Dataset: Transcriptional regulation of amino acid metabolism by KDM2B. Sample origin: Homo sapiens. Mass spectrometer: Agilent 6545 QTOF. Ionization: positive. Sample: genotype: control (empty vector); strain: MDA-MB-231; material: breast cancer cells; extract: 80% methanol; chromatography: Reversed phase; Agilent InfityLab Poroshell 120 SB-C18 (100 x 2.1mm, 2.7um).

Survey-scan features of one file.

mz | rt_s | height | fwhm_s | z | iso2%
169.0604 | 221 | 6.5e5 | 4 | - | -
499.1149 | 221 | 2.0e5 | 4 | 1 | -
125.0388 | 221 | 1.6e5 | 40 | - | -
267.1335 | 222 | 3.7e5 | 4 | - | -
281.1125 | 223 | 8.7e5 | 4 | 1 | -
295.0948 | 223 | 4.4e5 | 4 | 1 | -
419.1217 | 223 | 2.8e5 | 4 | 1 | -
260.1600 | 226 | 5.4e5 | 4 | 1 | -
239.1056 | 226 | 2.0e5 | 4 | 1 | -
185.9736 | 226 | 1.5e5 | 44 | - | -
360.1391 | 227 | 2.3e5 | 4 | 1 | -
267.0972 | 229 | 7.9e5 | 4 | - | -
380.1111 | 229 | 6.5e5 | 4 | 1 | -
345.0869 | 229 | 2.0e5 | 4 | - | -
194.1173 | 230 | 5.3e5 | 8 | 1 | -
597.1639 | 230 | 2.3e5 | 4 | 1 | -
289.0483 | 232 | 4.1e5 | 4 | 1 | -
204.1227 | 232 | 2.7e5 | 6 | - | -
371.1915 | 232 | 2.2e5 | 4 | - | -
334.1064 | 232 | 1.9e5 | 4 | 1 | -
149.0119 | 233 | 8.1e5 | 39 | - | -
235.1103 | 233 | 3.0e5 | 4 | 1 | -
193.9870 | 233 | 1.5e5 | 4 | - | -
272.1595 | 235 | 2.2e5 | 4 | - | -
399.1865 | 235 | 1.6e5 | 6 | - | -
430.0814 | 236 | 5.4e5 | 5 | - | -
219.1333 | 236 | 2.9e5 | 3 | - | -
204.0415 | 236 | 2.3e5 | 3 | - | -
415.1168 | 236 | 2.2e5 | 4 | - | -
309.1434 | 236 | 2.0e5 | 3 | - | -
385.0831 | 236 | 2.0e5 | 3 | - | -
612.4235 | 236 | 1.9e5 | 5 | - | -
176.0930 | 236 | 1.9e5 | 54 | - | -
311.0078 | 236 | 1.9e5 | 6 | - | -
144.0652 | 236 | 1.5e6 | 5 | - | -
91.0546 | 236 | 1.3e6 | 4 | 1 | -
94.0416 | 236 | 1.3e6 | 4 | - | -
266.0103 | 236 | 8.3e5 | 5 | 1 | -
250.0381 | 236 | 7.0e5 | 6 | - | -
109.0649 | 236 | 6.0e5 | 5 | - | -
